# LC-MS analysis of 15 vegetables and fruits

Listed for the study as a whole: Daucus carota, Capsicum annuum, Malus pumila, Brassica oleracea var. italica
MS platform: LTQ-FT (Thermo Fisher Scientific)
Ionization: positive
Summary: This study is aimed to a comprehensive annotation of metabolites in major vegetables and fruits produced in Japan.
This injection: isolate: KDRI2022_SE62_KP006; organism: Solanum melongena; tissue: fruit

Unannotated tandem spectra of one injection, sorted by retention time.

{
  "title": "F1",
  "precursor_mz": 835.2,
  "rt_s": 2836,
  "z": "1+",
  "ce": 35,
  "masses": [244.1, 340.9, 362.6, 404.3, 423.6, 472.1, 481.5, 510.4, 512.1, 581.4, 582.6, 591.4, 597.3, 628.4, 629.5, 637.4, 655.3, 658.1, 667.3, 672.4, 674.4, 686.5, 702.8, 712.6, 725.4, 753.6, 754.7, 756.3, 781.5, 786.6, 791.4, 798.7, 799.3, 815.7, 816.4, 817.3],
  "heights": [16, 23, 19, 24, 10, 24, 24, 10, 13, 13, 10, 15, 11, 36, 19, 13, 12, 28, 25, 100, 10, 12, 23, 10, 28, 13, 17, 15, 32, 23, 20, 59, 40, 83, 50, 58]
}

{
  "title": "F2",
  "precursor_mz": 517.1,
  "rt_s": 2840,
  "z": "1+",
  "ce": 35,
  "masses": [231.1, 269.0, 296.6, 305.0, 311.3, 324.9, 337.1, 340.1, 341.3, 342.8, 345.1, 355.1, 355.9, 361.5, 378.3, 396.4, 410.9, 412.3, 429.2, 430.4, 443.3, 455.4, 469.3, 473.4, 474.2, 481.3, 484.8, 487.2, 488.7, 492.0, 499.2, 500.2, 502.2, 507.3, 508.7, 517.4],
  "heights": [5, 3, 12, 5, 4, 15, 23, 10, 6, 4, 4, 7, 5, 4, 19, 6, 3, 13, 4, 11, 5, 10, 3, 4, 8, 6, 6, 11, 9, 8, 100, 5, 12, 11, 6, 4]
}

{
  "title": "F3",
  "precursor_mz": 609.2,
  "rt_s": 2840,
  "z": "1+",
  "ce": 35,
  "masses": [222.1, 291.9, 328.5, 341.9, 385.2, 417.2, 429.5, 433.8, 446.4, 471.3, 491.2, 493.9, 497.4, 510.1, 511.3, 513.1, 519.4, 521.3, 530.6, 531.3, 538.4, 547.4, 555.1, 562.3, 564.4, 569.1, 571.6, 572.4, 573.5, 580.5, 581.4, 585.9, 590.4, 591.3, 592.3, 600.2],
  "heights": [3, 3, 4, 3, 5, 3, 3, 3, 5, 4, 3, 4, 5, 3, 3, 3, 3, 4, 4, 4, 7, 3, 4, 3, 3, 3, 4, 2, 3, 13, 4, 3, 60, 100, 20, 8]
}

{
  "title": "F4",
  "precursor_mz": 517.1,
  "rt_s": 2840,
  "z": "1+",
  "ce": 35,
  "masses": [177.2, 222.3, 278.1, 284.6, 295.3, 300.4, 301.3, 310.9, 326.2, 338.1, 354.5, 356.4, 376.8, 378.8, 379.7, 384.0, 389.0, 397.3, 405.6, 407.0, 413.5, 415.2, 419.2, 422.3, 431.2, 436.7, 440.1, 441.5, 464.4, 487.1, 488.2, 492.9, 499.7, 500.3, 509.0, 509.8],
  "heights": [6, 6, 6, 7, 6, 9, 11, 6, 10, 11, 7, 8, 11, 8, 12, 8, 35, 7, 6, 9, 16, 8, 10, 14, 11, 13, 5, 10, 5, 7, 10, 9, 58, 100, 36, 10]
}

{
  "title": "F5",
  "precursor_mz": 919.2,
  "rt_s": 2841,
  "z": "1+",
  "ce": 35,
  "masses": [303.0, 465.0, 757.1],
  "heights": [68, 17, 100]
}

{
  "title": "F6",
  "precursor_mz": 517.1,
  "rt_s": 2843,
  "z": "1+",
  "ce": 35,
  "masses": [184.8, 218.2, 233.0, 264.2, 274.5, 293.3, 299.8, 318.2, 325.0, 334.3, 337.2, 340.1, 350.3, 354.3, 355.0, 362.5, 378.3, 386.2, 396.2, 403.6, 406.6, 412.2, 421.0, 430.3, 435.5, 442.0, 450.3, 455.2, 469.4, 471.3, 473.3, 487.0, 489.3, 498.1, 499.3, 508.0],
  "heights": [3, 6, 4, 4, 5, 4, 10, 3, 4, 13, 7, 3, 3, 8, 3, 7, 25, 5, 15, 2, 3, 16, 4, 21, 3, 2, 4, 7, 7, 7, 6, 8, 2, 4, 100, 7]
}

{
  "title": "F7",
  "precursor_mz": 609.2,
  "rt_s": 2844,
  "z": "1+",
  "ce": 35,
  "masses": [219.0, 259.1, 309.1, 332.3, 343.5, 357.3, 429.3, 432.7, 446.2, 447.1, 471.2, 479.4, 493.1, 495.2, 496.3, 511.4, 513.9, 516.0, 519.5, 520.3, 533.4, 537.2, 546.5, 558.3, 563.3, 565.2, 572.2, 573.4, 580.5, 581.4, 590.3, 591.4, 592.4, 597.5, 599.2, 600.2],
  "heights": [7, 3, 3, 3, 3, 5, 5, 3, 4, 4, 3, 5, 4, 3, 3, 3, 6, 3, 9, 7, 6, 13, 4, 3, 8, 3, 3, 3, 23, 9, 78, 100, 15, 5, 4, 3]
}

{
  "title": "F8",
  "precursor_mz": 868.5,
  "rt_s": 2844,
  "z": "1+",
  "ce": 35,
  "masses": [850.5, 851.6],
  "heights": [100, 10]
}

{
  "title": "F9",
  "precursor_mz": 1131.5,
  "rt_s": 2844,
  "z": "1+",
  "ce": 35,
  "masses": [330.2, 353.2, 514.4, 515.2, 535.2, 606.3, 661.1, 677.1, 683.0, 695.5, 714.1, 747.6, 779.3, 839.2, 848.5, 883.0, 883.7, 911.3, 934.6, 939.2, 957.0, 962.4, 966.8, 969.0, 985.3, 997.1, 1043.0, 1069.4, 1086.6, 1091.4, 1095.6, 1098.4, 1099.6, 1112.5, 1113.6, 1117.9],
  "heights": [17, 7, 11, 38, 19, 13, 7, 24, 27, 22, 16, 12, 10, 60, 37, 13, 15, 17, 13, 19, 17, 32, 20, 82, 30, 12, 11, 12, 29, 21, 15, 54, 100, 48, 80, 59]
}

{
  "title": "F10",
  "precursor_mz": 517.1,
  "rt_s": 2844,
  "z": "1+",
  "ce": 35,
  "masses": [199.1, 237.2, 262.3, 274.1, 300.4, 309.1, 317.5, 323.2, 335.5, 339.1, 340.2, 341.2, 355.5, 356.2, 378.2, 379.3, 387.1, 389.1, 393.8, 396.3, 412.4, 413.3, 418.4, 421.3, 422.4, 430.2, 431.3, 442.3, 447.6, 455.6, 472.2, 474.4, 486.3, 499.3, 500.3, 508.5],
  "heights": [3, 3, 3, 3, 4, 3, 3, 3, 4, 3, 5, 7, 3, 3, 16, 24, 19, 13, 5, 9, 12, 15, 3, 3, 7, 12, 12, 3, 3, 7, 6, 17, 3, 61, 100, 11]
}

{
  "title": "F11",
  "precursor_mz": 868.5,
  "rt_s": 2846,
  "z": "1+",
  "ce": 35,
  "masses": [850.5, 851.5],
  "heights": [100, 12]
}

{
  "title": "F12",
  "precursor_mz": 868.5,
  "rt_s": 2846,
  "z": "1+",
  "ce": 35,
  "masses": [851.5, 852.5],
  "heights": [100, 33]
}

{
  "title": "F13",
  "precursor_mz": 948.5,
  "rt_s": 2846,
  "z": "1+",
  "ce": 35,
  "masses": [844.4, 904.5],
  "heights": [3, 100]
}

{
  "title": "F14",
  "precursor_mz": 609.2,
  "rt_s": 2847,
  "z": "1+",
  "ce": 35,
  "masses": [256.6, 271.3, 288.5, 310.3, 341.6, 342.9, 356.2, 358.2, 359.1, 373.3, 415.4, 429.2, 458.9, 479.4, 481.2, 512.8, 519.0, 520.3, 521.2, 529.1, 530.6, 533.4, 537.3, 538.3, 547.5, 562.6, 563.4, 565.8, 571.3, 573.2, 580.4, 581.4, 590.4, 591.4, 592.4, 600.6],
  "heights": [4, 4, 2, 4, 5, 2, 4, 5, 7, 3, 2, 3, 5, 5, 4, 3, 10, 11, 9, 3, 2, 5, 15, 4, 2, 6, 3, 5, 3, 3, 17, 3, 54, 100, 41, 5]
}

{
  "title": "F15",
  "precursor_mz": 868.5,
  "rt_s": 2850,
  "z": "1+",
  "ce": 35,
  "masses": [850.5, 851.6],
  "heights": [100, 14]
}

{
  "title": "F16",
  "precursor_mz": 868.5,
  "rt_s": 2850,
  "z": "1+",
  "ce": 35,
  "masses": [851.5, 852.5],
  "heights": [100, 38]
}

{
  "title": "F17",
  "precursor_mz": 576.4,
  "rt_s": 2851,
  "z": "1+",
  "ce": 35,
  "masses": [253.1, 558.4, 559.4],
  "heights": [8, 100, 11]
}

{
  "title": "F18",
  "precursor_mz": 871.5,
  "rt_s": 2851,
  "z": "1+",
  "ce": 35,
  "masses": [852.5, 853.5],
  "heights": [100, 26]
}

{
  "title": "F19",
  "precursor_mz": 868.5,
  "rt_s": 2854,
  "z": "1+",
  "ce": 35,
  "masses": [850.5, 851.5, 852.6],
  "heights": [100, 55, 3]
}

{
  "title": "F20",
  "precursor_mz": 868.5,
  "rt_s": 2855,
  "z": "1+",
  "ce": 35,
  "masses": [850.9, 851.5, 852.5, 853.5],
  "heights": [5, 100, 53, 4]
}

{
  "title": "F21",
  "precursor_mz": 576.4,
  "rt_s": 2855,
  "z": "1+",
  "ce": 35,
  "masses": [253.2, 558.4, 559.4],
  "heights": [9, 100, 11]
}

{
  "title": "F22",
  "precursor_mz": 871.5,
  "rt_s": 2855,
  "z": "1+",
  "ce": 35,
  "masses": [851.9, 852.6, 853.5],
  "heights": [7, 100, 36]
}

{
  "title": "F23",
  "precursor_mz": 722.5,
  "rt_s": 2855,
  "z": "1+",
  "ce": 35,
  "masses": [704.5, 705.5],
  "heights": [100, 7]
}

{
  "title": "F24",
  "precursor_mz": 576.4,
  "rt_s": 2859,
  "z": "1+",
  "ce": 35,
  "masses": [253.1, 271.2, 558.4, 559.5],
  "heights": [8, 2, 100, 10]
}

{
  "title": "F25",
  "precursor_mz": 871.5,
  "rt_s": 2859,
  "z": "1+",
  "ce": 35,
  "masses": [852.5, 853.5],
  "heights": [100, 37]
}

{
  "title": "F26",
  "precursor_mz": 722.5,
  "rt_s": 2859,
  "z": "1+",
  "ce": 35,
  "masses": [704.5, 705.6],
  "heights": [100, 9]
}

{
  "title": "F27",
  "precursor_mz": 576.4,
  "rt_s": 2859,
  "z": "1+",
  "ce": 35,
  "masses": [253.1, 271.1, 558.4, 559.4],
  "heights": [9, 2, 100, 48]
}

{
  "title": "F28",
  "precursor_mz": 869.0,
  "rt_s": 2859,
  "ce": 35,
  "masses": [850.5, 851.6],
  "heights": [100, 42]
}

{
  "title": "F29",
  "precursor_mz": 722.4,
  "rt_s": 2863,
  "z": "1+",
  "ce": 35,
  "masses": [253.2, 704.5, 705.6],
  "heights": [2, 100, 9]
}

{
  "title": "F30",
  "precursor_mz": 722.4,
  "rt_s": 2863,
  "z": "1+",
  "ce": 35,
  "masses": [253.2, 704.5, 705.5],
  "heights": [3, 100, 49]
}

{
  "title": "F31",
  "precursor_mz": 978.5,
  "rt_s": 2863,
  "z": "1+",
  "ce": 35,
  "masses": [438.3, 774.5, 874.5, 934.5],
  "heights": [2, 2, 3, 100]
}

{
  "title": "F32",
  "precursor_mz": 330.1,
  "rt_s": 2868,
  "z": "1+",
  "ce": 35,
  "masses": [312.0, 315.1],
  "heights": [100, 3]
}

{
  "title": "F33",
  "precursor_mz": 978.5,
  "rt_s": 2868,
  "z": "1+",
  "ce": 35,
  "masses": [438.5, 774.5, 874.5, 934.5],
  "heights": [2, 2, 4, 100]
}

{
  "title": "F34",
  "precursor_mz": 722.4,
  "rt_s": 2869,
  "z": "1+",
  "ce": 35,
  "masses": [253.2, 704.5, 705.5],
  "heights": [3, 100, 47]
}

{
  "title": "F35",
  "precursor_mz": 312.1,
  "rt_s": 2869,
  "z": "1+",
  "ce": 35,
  "masses": [145.0, 176.9, 188.0],
  "heights": [7, 100, 4]
}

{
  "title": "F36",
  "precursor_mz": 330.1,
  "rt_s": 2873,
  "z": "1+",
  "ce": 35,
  "masses": [312.0],
  "heights": [100]
}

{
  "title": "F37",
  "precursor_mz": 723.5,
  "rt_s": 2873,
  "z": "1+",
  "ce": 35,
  "masses": [253.2, 396.4, 704.5, 705.5],
  "heights": [2, 2, 100, 43]
}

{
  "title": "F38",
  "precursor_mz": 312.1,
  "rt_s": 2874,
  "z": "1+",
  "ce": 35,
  "masses": [145.0, 177.0, 187.9],
  "heights": [7, 100, 4]
}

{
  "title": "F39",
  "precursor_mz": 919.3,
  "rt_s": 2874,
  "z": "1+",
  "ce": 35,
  "masses": [302.4, 303.1, 464.1, 465.1, 757.0],
  "heights": [8, 61, 2, 20, 100]
}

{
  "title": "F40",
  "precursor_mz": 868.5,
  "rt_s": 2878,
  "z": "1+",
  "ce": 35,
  "masses": [396.3, 850.5, 851.5],
  "heights": [2, 100, 58]
}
